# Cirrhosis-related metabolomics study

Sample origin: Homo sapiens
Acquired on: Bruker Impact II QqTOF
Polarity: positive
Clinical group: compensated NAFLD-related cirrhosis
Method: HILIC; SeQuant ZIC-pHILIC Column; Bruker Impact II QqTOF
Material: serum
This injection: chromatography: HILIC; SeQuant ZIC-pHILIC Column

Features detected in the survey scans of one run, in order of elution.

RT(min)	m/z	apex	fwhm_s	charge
6.03	79.075	7.9e2	50	-
6.03	426.259	7.5e2	38	-
6.03	433.240	5.3e2	18	-
6.08	199.083	1.6e3	21	-
6.08	615.378	1.3e3	18	-
6.08	419.255	1.2e3	90	-
6.08	685.429	8.5e2	27	-
6.08	585.345	6.5e2	24	-
6.08	787.608	4.9e2	47	-
6.11	504.267	2.5e3	24	-
6.11	103.112	1.1e3	66	-
6.11	959.617	1.1e3	35	-
6.11	796.444	8.7e2	21	-
6.11	614.390	7.0e2	12	-
6.11	137.047	6.8e2	10	-
6.16	132.066	1.3e3	32	-
6.16	90.055	1.2e3	15	-
6.16	439.285	1.1e3	27	-
6.16	171.088	7.1e2	32	-
6.16	869.498	5.0e2	12	-
6.16	497.250	4.9e2	21	-
6.16	395.248	4.8e2	19	-
6.19	527.381	1.8e3	91	-
6.19	429.281	1.4e3	82	-
6.19	554.395	1.3e3	78	-
6.19	609.399	7.8e2	35	-
6.19	466.327	7.4e2	28	-
6.19	483.250	6.4e2	33	-
6.19	440.281	5.7e2	19	-
6.19	361.274	5.2e2	27	-
6.24	457.236	8.5e2	136	-
6.24	391.224	8.0e2	76	-
6.24	155.011	7.7e2	56	-
6.24	727.436	5.8e2	13	-
6.24	808.584	5.3e2	70	-
6.24	114.056	1.6e3	30	-
6.24	461.266	1.2e3	85	-
6.24	439.278	9.7e2	45	-
6.24	552.402	6.5e2	85	-
6.24	810.517	4.4e2	7	-
